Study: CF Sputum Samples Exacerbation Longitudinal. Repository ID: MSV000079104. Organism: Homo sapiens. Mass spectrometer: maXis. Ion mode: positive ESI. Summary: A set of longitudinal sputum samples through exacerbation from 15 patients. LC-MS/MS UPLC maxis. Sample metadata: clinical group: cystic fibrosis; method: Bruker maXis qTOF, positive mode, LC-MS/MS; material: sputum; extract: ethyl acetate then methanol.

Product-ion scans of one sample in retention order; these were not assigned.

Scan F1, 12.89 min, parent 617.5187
    129.9872=23
    158.9644=29
    197.9687=16
    200.9567=14
    203.0752=19
    216.9294=14
    226.9567=26
    230.9330=15
    300.2205=16
    347.1861=17
    354.8784=16
    358.1514=14
    361.2692=16
    362.2762=14
    398.8737=16
    557.4636=17
    615.4644=15
    617.5197=100

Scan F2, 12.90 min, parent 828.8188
    158.9699=70
    226.9548=100
    263.1314=50
    270.9902=52
    294.9542=49
    295.1216=53
    336.9280=87
    362.9253=95
    420.8924=79
    422.8843=83
    430.9158=97
    469.9488=51
    488.8853=75
    591.5188=56
    757.5352=50
    757.5797=63
    825.5786=52
    826.5853=62

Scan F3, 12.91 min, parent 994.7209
    158.9627=20
    226.9557=100
    265.9671=24
    270.9791=29
    349.9170=21
    362.9309=50
    380.9548=21
    504.2480=24
    567.9156=22
    569.1968=20
    584.8745=27
    593.4953=25
    634.8555=25
    756.5494=21
    858.5473=26
    860.4903=26
    941.5292=22
    994.7202=49

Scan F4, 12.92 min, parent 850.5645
    158.9653=73
    174.9391=25
    184.0748=23
    226.9564=100
    336.9259=47
    347.2603=23
    362.9268=45
    404.9049=23
    472.8949=22
    513.9248=22
    576.8192=25
    590.8897=25
    605.8252=24
    668.8098=25
    723.4994=26
    782.5743=86
    783.5761=38
    848.6248=25

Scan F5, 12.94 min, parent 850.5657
    158.9647=21
    190.1536=19
    200.9509=19
    226.9533=59
    270.9824=27
    333.9427=18
    336.9329=18
    362.9330=36
    430.9171=29
    446.9036=18
    582.8911=18
    663.8267=21
    723.5177=23
    734.9140=18
    742.6603=21
    782.5794=100
    783.5778=61
    784.5963=26

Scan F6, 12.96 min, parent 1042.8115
    158.9670=46
    197.0737=32
    226.9515=42
    362.9276=39
    430.9123=56
    431.9174=49
    431.9505=34
    498.9028=73
    499.9244=36
    566.9071=48
    634.8867=83
    702.8611=100
    703.9061=30
    757.5460=41
    782.5797=43
    908.5357=33
    919.5466=35
    952.1051=31

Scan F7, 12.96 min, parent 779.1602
    129.9948=23
    146.9838=75
    164.0115=30
    226.9516=58
    242.9315=31
    270.9842=23
    362.9226=25
    438.9107=21
    492.9782=25
    599.5046=29
    643.5278=55
    644.5499=42
    721.4557=23
    723.4966=63
    740.8499=23
    776.5717=29
    777.5898=25
    779.1562=100

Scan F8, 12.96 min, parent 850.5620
    135.0063=19
    158.9661=54
    189.1387=18
    226.9543=100
    242.9299=20
    294.9404=27
    352.9241=21
    372.9602=19
    378.8988=30
    404.9062=26
    406.2690=19
    442.9183=19
    693.8163=19
    782.5737=80
    783.5764=62
    785.5555=23
    847.5323=20
    848.6799=23

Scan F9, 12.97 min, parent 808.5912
    145.9756=31
    150.1264=100
    158.9678=36
    184.0752=31
    226.9522=79
    264.2645=54
    265.9647=74
    336.9269=58
    362.9316=45
    401.9492=40
    613.6216=39
    618.2720=32
    625.5293=47
    747.5332=41
    749.5143=54
    806.5792=33
    806.6476=41
    808.5856=65

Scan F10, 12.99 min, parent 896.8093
    174.9376=39
    226.9588=100
    270.9752=40
    404.9302=55
    420.8824=32
    498.9039=36
    570.8741=34
    624.8488=52
    635.8890=41
    692.8850=39
    734.7737=31
    741.8849=33
    756.5899=33
    757.5553=37
    782.5780=32
    784.5797=32
    820.2349=31
    839.7748=37

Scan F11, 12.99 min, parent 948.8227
    158.9626=27
    187.0161=34
    226.9511=100
    255.9401=33
    268.9615=31
    308.9068=30
    336.9353=36
    362.9370=28
    401.9381=36
    472.9077=46
    472.9135=67
    474.9494=51
    537.9182=27
    540.8965=74
    608.8818=46
    736.7874=36
    756.5751=28
    791.8115=32

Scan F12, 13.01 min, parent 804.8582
    135.0086=32
    226.9567=100
    227.0031=31
    228.9563=37
    270.9751=32
    362.9368=42
    430.9253=37
    465.2279=32
    533.0303=32
    533.9589=35
    580.9036=32
    580.9420=33
    634.8781=36
    641.1511=36
    654.8480=36
    719.4739=52
    733.4526=32
    801.4826=32
